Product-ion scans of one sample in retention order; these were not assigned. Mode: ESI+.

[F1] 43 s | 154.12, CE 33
| m/z | rel. int. |
|---|---|
| 135.04 | 3 |
| 135.95 | 9 |
| 136.81 | 100 |

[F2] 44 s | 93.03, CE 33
| m/z | rel. int. |
|---|---|
| 56.85 | 12 |
| 74.99 | 100 |
| 92.89 | 50 |

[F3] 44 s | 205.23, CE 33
| m/z | rel. int. |
|---|---|
| 159.04 | 2 |
| 169.12 | 6 |
| 170.09 | 41 |
| 186.02 | 17 |
| 187.07 | 100 |
| 187.79 | 6 |

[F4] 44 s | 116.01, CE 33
| m/z | rel. int. |
|---|---|
| 69.83 | 40 |
| 115.92 | 100 |

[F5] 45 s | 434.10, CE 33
| m/z | rel. int. |
|---|---|
| 162.91 | 2 |
| 254.93 | 60 |
| 416.33 | 22 |
| 416.99 | 100 |

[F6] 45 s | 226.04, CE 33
| m/z | rel. int. |
|---|---|
| 84.93 | 2 |
| 102.84 | 22 |
| 123.99 | 100 |
| 124.92 | 6 |

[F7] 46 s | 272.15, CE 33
| m/z | rel. int. |
|---|---|
| 254.41 | 11 |
| 255.05 | 100 |

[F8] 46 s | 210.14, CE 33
| m/z | rel. int. |
|---|---|
| 192.98 | 100 |

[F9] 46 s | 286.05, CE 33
| m/z | rel. int. |
|---|---|
| 123.89 | 100 |
| 251.01 | 12 |
| 268.82 | 7 |

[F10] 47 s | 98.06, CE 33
| m/z | rel. int. |
|---|---|
| 97.99 | 100 |

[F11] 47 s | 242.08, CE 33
| m/z | rel. int. |
|---|---|
| 189.02 | 20 |
| 206.27 | 6 |
| 206.93 | 17 |
| 223.97 | 100 |
| 224.98 | 31 |

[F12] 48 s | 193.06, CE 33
| m/z | rel. int. |
|---|---|
| 94.95 | 2 |
| 129.00 | 4 |
| 139.08 | 4 |
| 146.82 | 100 |
| 157.01 | 85 |
| 164.21 | 4 |
| 164.96 | 7 |
| 174.22 | 10 |
| 174.97 | 41 |

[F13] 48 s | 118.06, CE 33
| m/z | rel. int. |
|---|---|
| 99.95 | 20 |
| 100.83 | 100 |
| 117.97 | 57 |

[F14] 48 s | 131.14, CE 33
| m/z | rel. int. |
|---|---|
| 113.98 | 100 |
| 131.00 | 17 |

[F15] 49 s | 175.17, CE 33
| m/z | rel. int. |
|---|---|
| 83.88 | 16 |
| 111.98 | 100 |
| 113.00 | 2 |
| 115.02 | 3 |
| 128.00 | 87 |
| 128.91 | 87 |
| 130.02 | 3 |
| 156.08 | 3 |
| 156.92 | 32 |
| 158.03 | 3 |

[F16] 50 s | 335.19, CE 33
| m/z | rel. int. |
|---|---|
| 122.91 | 100 |

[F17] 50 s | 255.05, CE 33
| m/z | rel. int. |
|---|---|
| 122.87 | 100 |

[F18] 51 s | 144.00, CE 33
| m/z | rel. int. |
|---|---|
| 83.89 | 100 |
| 124.91 | 4 |
| 126.88 | 2 |
| 144.03 | 39 |

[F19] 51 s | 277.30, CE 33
| m/z | rel. int. |
|---|---|
| 105.89 | 8 |
| 131.94 | 6 |
| 162.09 | 14 |
| 163.14 | 31 |
| 188.09 | 7 |
| 194.13 | 44 |
| 219.19 | 53 |
| 220.16 | 100 |
| 221.20 | 13 |
| 234.17 | 10 |

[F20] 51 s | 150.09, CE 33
| m/z | rel. int. |
|---|---|
| 122.96 | 2 |
| 130.89 | 1 |
| 131.95 | 2 |
| 132.96 | 1 |
| 149.96 | 100 |

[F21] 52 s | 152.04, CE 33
| m/z | rel. int. |
|---|---|
| 88.96 | 2 |
| 123.01 | 17 |
| 124.03 | 4 |
| 132.89 | 2 |
| 134.90 | 100 |
| 152.08 | 2 |

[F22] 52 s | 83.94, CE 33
| m/z | rel. int. |
|---|---|
| 83.87 | 100 |

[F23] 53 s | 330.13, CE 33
| m/z | rel. int. |
|---|---|
| 163.06 | 2 |
| 216.92 | 3 |
| 240.88 | 6 |
| 259.00 | 41 |
| 276.87 | 8 |
| 295.01 | 100 |
| 312.68 | 10 |

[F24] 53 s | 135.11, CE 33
| m/z | rel. int. |
|---|---|
| 88.84 | 100 |
| 106.66 | 39 |
| 115.90 | 13 |
| 116.87 | 11 |
| 135.01 | 36 |

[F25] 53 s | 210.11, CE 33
| m/z | rel. int. |
|---|---|
| 174.97 | 5 |
| 192.95 | 100 |

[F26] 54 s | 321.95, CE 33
| m/z | rel. int. |
|---|---|
| 278.02 | 100 |

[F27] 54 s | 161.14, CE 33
| m/z | rel. int. |
|---|---|
| 113.98 | 2 |
| 118.08 | 2 |
| 129.98 | 100 |
| 131.01 | 8 |
| 131.98 | 3 |
| 133.02 | 3 |
| 143.00 | 4 |
| 144.10 | 3 |
| 160.97 | 33 |

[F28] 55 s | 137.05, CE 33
| m/z | rel. int. |
|---|---|
| 135.93 | 100 |
| 137.10 | 10 |

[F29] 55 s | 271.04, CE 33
| m/z | rel. int. |
|---|---|
| 135.94 | 100 |

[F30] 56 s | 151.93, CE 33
| m/z | rel. int. |
|---|---|
| 107.05 | 1 |
| 109.07 | 2 |
| 110.01 | 3 |
| 123.03 | 19 |
| 124.02 | 4 |
| 132.93 | 7 |
| 134.15 | 5 |
| 135.01 | 39 |
| 135.95 | 3 |
| 151.95 | 100 |

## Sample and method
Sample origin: Nicotiana tabacum
Strain: White Burley
Material: leaf
Method: LC-MS positive ion mode, Thermo LTQ
Project: M-CMV infected Nicotiana tabacum
